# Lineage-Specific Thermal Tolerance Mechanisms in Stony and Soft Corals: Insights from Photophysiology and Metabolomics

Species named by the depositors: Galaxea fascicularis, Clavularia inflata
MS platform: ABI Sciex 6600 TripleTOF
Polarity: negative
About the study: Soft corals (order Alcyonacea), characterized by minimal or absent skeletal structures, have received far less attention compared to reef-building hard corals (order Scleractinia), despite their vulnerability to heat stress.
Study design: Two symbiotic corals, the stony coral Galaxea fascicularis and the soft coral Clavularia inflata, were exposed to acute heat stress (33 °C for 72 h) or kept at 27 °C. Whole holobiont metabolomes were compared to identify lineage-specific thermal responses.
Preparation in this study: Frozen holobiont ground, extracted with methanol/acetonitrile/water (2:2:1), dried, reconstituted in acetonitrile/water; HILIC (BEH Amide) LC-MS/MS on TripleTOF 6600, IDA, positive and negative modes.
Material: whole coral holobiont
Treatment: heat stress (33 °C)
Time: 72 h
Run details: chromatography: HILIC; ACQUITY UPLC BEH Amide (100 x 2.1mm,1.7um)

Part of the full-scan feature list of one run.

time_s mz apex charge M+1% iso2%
198 452.279 3.0e6 1 26 -
198 439.391 1.1e6 - - -
198 200.129 6.6e5 - - -
198 334.971 6.0e5 - - -
198 109.041 2.7e6 - - -
198 136.052 1.2e6 - - -
198 132.057 9.9e5 - - -
198 117.029 5.3e5 - - -
199 425.375 6.7e6 1 25 -
199 303.233 3.9e6 - - -
199 671.514 3.4e6 1 48 10
199 452.315 2.6e6 - - -
199 192.030 2.1e6 - - -
199 301.218 1.3e6 - - -
199 143.071 1.1e6 - - -
199 327.233 5.3e5 - - -
200 107.036 1.9e6 - - -
200 211.995 7.9e5 - - -
200 427.138 6.6e5 - - -
200 168.005 5.6e5 - - -
201 122.036 2.5e6 - - -
201 411.359 2.3e6 - - -
201 438.299 1.5e6 - - -
201 643.483 1.4e6 - - -
201 653.376 1.1e6 1 47 -
201 120.032 6.4e5 - - -
201 689.353 6.1e5 - - -
201 208.063 5.4e5 - - -
201 119.976 5.4e5 - - -
202 82.041 5.0e6 - - -
203 397.344 6.0e6 1 23 -
203 317.078 7.0e5 - - -
203 484.284 6.0e5 - - -
203 136.023 5.6e5 - - -
203 232.971 5.2e5 - - -
203 107.025 1.9e6 - - -
203 281.028 1.1e6 - - -
203 186.978 1.0e6 - - -
203 301.042 9.5e5 - - -
203 317.019 6.9e5 - - -
